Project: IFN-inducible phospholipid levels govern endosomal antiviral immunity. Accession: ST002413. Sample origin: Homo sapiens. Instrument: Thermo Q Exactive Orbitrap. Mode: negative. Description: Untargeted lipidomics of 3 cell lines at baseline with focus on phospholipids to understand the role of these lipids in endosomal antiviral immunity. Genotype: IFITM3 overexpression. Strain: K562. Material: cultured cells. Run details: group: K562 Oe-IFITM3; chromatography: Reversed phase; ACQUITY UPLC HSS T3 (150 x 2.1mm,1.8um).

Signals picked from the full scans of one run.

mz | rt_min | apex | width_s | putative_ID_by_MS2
585.367 | 7.58 | 3.2e4 | 5 |
554.349 | 7.64 | 2.3e5 | 4 |
540.333 | 7.64 | 2.2e5 | 4 |
227.202 | 7.66 | 5.0e5 | 13 |
323.155 | 7.67 | 5.4e4 | 556 |
580.365 | 7.89 | 6.6e4 | 5 |
566.349 | 7.89 | 6.3e4 | 5 | LPC 18:1, C26H52NO7P [M+HCOO]-
383.176 | 7.90 | 6.5e4 | 241 |
253.218 | 8.14 | 4.6e5 | 7 |
303.234 | 8.16 | 4.4e4 | 4 |
457.319 | 8.17 | 9.1e4 | 4 |
223.029 | 8.20 | 6.1e4 | 5 |
239.060 | 8.20 | 3.8e4 | 4 |
665.358 | 8.34 | 4.1e4 | 22 |
332.175 | 8.35 | 3.6e4 | 22 |
279.234 | 8.40 | 2.2e5 | 5 |
241.218 | 8.42 | 3.7e5 | 10 |
329.250 | 8.43 | 6.8e4 | 4 |
341.271 | 8.70 | 7.7e4 | 5 |
339.234 | 8.74 | 9.2e4 | 4 |
403.266 | 8.76 | 5.5e4 | 5 |
485.350 | 8.82 | 4.3e4 | 4 |
433.334 | 8.84 | 9.8e4 | 6 |
267.234 | 8.84 | 7.5e4 | 19 |
568.364 | 8.88 | 1.3e5 | 5 |
582.380 | 8.89 | 1.1e5 | 5 | C28H57NO9P-
355.323 | 9.05 | 5.0e4 | 4 |
389.293 | 9.05 | 3.2e4 | 5 |
499.366 | 9.11 | 3.9e4 | 7 |
255.234 | 9.13 | 1.4e7 | 6 |
355.160 | 9.13 | 3.6e5 | 8 |
337.237 | 9.13 | 2.0e5 | 6 |
587.510 | 9.13 | 1.5e5 | 6 |
323.222 | 9.13 | 1.4e5 | 6 | C17H32NaO4-
194.906 | 9.13 | 1.2e5 | 267 |
403.266 | 9.13 | 8.8e4 | 8 |
371.154 | 9.13 | 8.6e4 | 5 |
465.308 | 9.13 | 7.4e4 | 9 |
340.212 | 9.13 | 7.1e4 | 6 |
701.597 | 9.13 | 6.6e4 | 5 |
533.457 | 9.13 | 5.6e4 | 5 | C32H62NaO4-
431.196 | 9.13 | 5.2e4 | 9 |
579.396 | 9.13 | 4.5e4 | 6 |
405.225 | 9.13 | 4.1e4 | 8 |
301.239 | 9.13 | 4.1e4 | 6 |
270.110 | 9.13 | 4.0e4 | 6 |
659.550 | 9.13 | 3.9e4 | 5 |
351.222 | 9.13 | 3.6e4 | 6 |
473.172 | 9.13 | 3.3e4 | 15 |
391.290 | 9.15 | 5.3e5 | 478 |
531.331 | 9.15 | 3.4e4 | 7 |
389.293 | 9.22 | 1.3e5 | 6 |
375.277 | 9.22 | 6.2e4 | 6 |
669.461 | 9.22 | 5.0e4 | 6 |
281.250 | 9.35 | 1.6e6 | 6 |
242.177 | 9.35 | 6.4e4 | 5 |
381.175 | 9.37 | 3.8e4 | 5 |
473.308 | 9.42 | 4.0e4 | 5 |
242.177 | 9.57 | 9.5e4 | 4 |
789.552 | 9.75 | 3.7e4 | 205 |
403.266 | 9.76 | 2.6e5 | 5 |
269.250 | 9.76 | 2.1e5 | 8 |
369.303 | 9.88 | 1.3e5 | 5 |
554.315 | 9.88 | 5.0e4 | 12 |
538.319 | 9.94 | 5.5e4 | 4 |
394.265 | 9.96 | 6.5e4 | 401 |
331.269 | 9.98 | 4.3e4 | 447 |
403.308 | 10.05 | 4.4e4 | 5 |
417.324 | 10.05 | 3.2e4 | 5 |
415.324 | 10.12 | 6.1e4 | 6 |
578.215 | 10.12 | 3.6e4 | 105 |
459.329 | 10.18 | 5.7e5 | 6 |
505.335 | 10.18 | 1.0e5 | 4 |
417.324 | 10.22 | 2.3e5 | 5 |
403.308 | 10.22 | 1.9e5 | 5 |
383.318 | 10.24 | 7.8e4 | 7 |
283.265 | 10.35 | 1.2e7 | 6 |
351.253 | 10.35 | 4.6e5 | 6 |
365.269 | 10.35 | 4.5e5 | 6 |
368.243 | 10.35 | 2.5e5 | 6 |
383.191 | 10.35 | 2.5e5 | 6 |
589.520 | 10.35 | 1.9e5 | 6 | C36H70NaO4-
615.541 | 10.35 | 1.9e5 | 6 |
729.629 | 10.35 | 1.3e5 | 6 |
379.254 | 10.35 | 1.0e5 | 6 |
341.224 | 10.35 | 8.8e4 | 6 |
433.256 | 10.35 | 8.8e4 | 7 |
461.335 | 10.35 | 8.7e4 | 6 |
493.341 | 10.35 | 8.6e4 | 6 |
522.324 | 10.35 | 8.5e4 | 7 |
399.186 | 10.35 | 8.1e4 | 6 |
788.548 | 10.35 | 7.8e4 | 207 |
445.212 | 10.35 | 7.3e4 | 7 |
459.228 | 10.35 | 7.2e4 | 7 |
495.306 | 10.35 | 6.5e4 | 6 |
329.271 | 10.35 | 6.0e4 | 6 |
687.581 | 10.35 | 5.3e4 | 7 |
446.210 | 10.35 | 5.2e4 | 6 |
450.247 | 10.35 | 5.1e4 | 6 |
201.889 | 10.35 | 4.8e4 | 6 |
367.227 | 10.35 | 4.7e4 | 6 |
607.428 | 10.35 | 4.4e4 | 4 |
460.226 | 10.35 | 4.4e4 | 6 |
447.272 | 10.35 | 3.9e4 | 7 |
419.241 | 10.35 | 3.9e4 | 8 |
515.219 | 10.35 | 3.7e4 | 50 |
674.499 | 10.35 | 3.2e4 | 4 |
309.281 | 10.44 | 4.0e4 | 8 |
459.329 | 10.49 | 1.9e6 | 7 |
505.335 | 10.49 | 2.0e5 | 7 |
519.350 | 10.49 | 4.0e4 | 8 |
743.601 | 10.49 | 3.5e4 | 8 |
694.639 | 10.65 | 4.0e4 | 31 |
711.629 | 10.67 | 6.6e4 | 35 |
543.362 | 10.70 | 6.4e4 | 10 |
883.539 | 10.76 | 3.7e4 | 14 |
564.347 | 10.86 | 2.9e5 | 6 |
297.281 | 10.88 | 4.5e4 | 7 |
397.334 | 10.90 | 2.6e5 | 5 | C24H45O4-
201.906 | 10.97 | 4.3e4 | 250 |
464.128 | 10.99 | 3.7e4 | 62 |
505.335 | 11.02 | 4.6e5 | 8 |
522.325 | 11.02 | 3.1e5 | 7 |
519.350 | 11.02 | 2.8e5 | 8 |
543.362 | 11.02 | 1.5e5 | 7 |
619.312 | 11.02 | 4.9e4 | 6 |
911.570 | 11.20 | 4.5e4 | 7 |
885.554 | 11.23 | 3.4e5 | 7 |
411.350 | 11.23 | 6.8e4 | 7 |
425.365 | 11.23 | 4.3e4 | 7 |
459.329 | 11.30 | 1.0e6 | 11 |
495.306 | 11.30 | 4.0e4 | 10 |
861.554 | 11.32 | 8.5e4 | 11 | PI 36:2, C45H83O13P [M-H]-
747.524 | 11.34 | 5.2e4 | 7 |
337.313 | 11.39 | 7.8e4 | 6 |
248.974 | 11.39 | 3.2e4 | 514 |
311.297 | 11.41 | 2.8e5 | 6 |
887.570 | 11.43 | 9.2e4 | 11 |
410.164 | 11.50 | 9.5e4 | 280 |
161.913 | 11.53 | 4.9e4 | 168 |
515.391 | 11.60 | 1.0e5 | 10 |
449.314 | 11.67 | 2.2e5 | 101 |
209.949 | 11.69 | 3.2e4 | 95 |
759.502 | 11.71 | 5.1e4 | 20 |
587.331 | 11.71 | 4.8e4 | 89 |
762.477 | 11.71 | 4.7e4 | 26 |
699.481 | 11.74 | 1.7e5 | 28 |
863.570 | 11.74 | 1.2e5 | 13 | PI 36:1, C45H85O13P [M-H]-
216.881 | 11.74 | 8.8e4 | 115 |
583.355 | 11.74 | 5.4e4 | 107 |
367.245 | 11.74 | 4.3e4 | 350 |
1175.782 | 11.76 | 1.8e5 | 4 | C73H107O12-
569.339 | 11.76 | 7.3e4 | 96 |
245.896 | 11.78 | 3.8e5 | 97 |
463.330 | 11.78 | 1.5e5 | 103 |
244.898 | 11.78 | 1.1e5 | 120 |
450.317 | 11.78 | 7.0e4 | 88 |
247.893 | 11.78 | 5.6e4 | 95 |
198.904 | 11.78 | 3.3e4 | 122 |
243.900 | 11.81 | 1.0e6 | 95 |
505.377 | 11.81 | 5.4e5 | 143 |
425.365 | 11.81 | 2.7e5 | 6 |
586.330 | 11.81 | 1.3e5 | 114 |
180.033 | 11.81 | 5.4e4 | 263 |
218.877 | 11.81 | 4.6e4 | 113 |
775.553 | 11.81 | 4.5e4 | 6 | C42H80O10P-
192.856 | 11.81 | 3.5e4 | 142 |
700.417 | 11.83 | 1.0e5 | 244 |
424.179 | 11.83 | 7.4e4 | 273 |
858.683 | 11.83 | 6.1e4 | 57 |
871.695 | 11.83 | 4.8e4 | 50 | C49H96N2O8P-
190.859 | 11.85 | 5.6e4 | 150 |
889.586 | 11.85 | 4.2e4 | 14 |
445.356 | 11.85 | 3.9e4 | 140 |
217.879 | 11.88 | 6.8e4 | 131 |
265.149 | 11.88 | 6.2e4 | 292 |
464.332 | 11.88 | 4.6e4 | 96 |
481.333 | 11.88 | 4.2e4 | 142 |
659.371 | 11.88 | 3.9e4 | 155 |
325.313 | 11.88 | 3.6e4 | 8 |
857.679 | 11.90 | 9.9e4 | 58 | SM 42:2;O2, C47H93N2O6P [M+HCOO]-
311.170 | 11.92 | 1.5e6 | 293 |
491.361 | 11.92 | 8.5e5 | 140 |
377.274 | 11.92 | 5.5e5 | 396 |
506.380 | 11.92 | 1.8e5 | 142 |
298.158 | 11.92 | 1.1e5 | 284 |
493.360 | 11.92 | 5.8e4 | 132 |
417.212 | 11.92 | 3.4e4 | 280 |
313.166 | 11.95 | 6.9e4 | 277 |
820.645 | 11.97 | 4.1e4 | 240 |
325.186 | 11.99 | 1.3e6 | 293 | C18H29O3S-
297.154 | 11.99 | 5.6e5 | 292 |
859.694 | 11.99 | 4.7e4 | 151 | SM 42:1;O2, C47H95N2O6P [M+HCOO]-
150.067 | 12.01 | 4.5e4 | 63 |
382.132 | 12.04 | 4.7e4 | 273 |
508.352 | 12.06 | 1.1e5 | 184 |
658.369 | 12.08 | 8.3e4 | 162 |
641.379 | 12.08 | 5.0e4 | 164 |
341.197 | 12.08 | 4.7e4 | 275 |
492.364 | 12.11 | 2.9e5 | 138 |
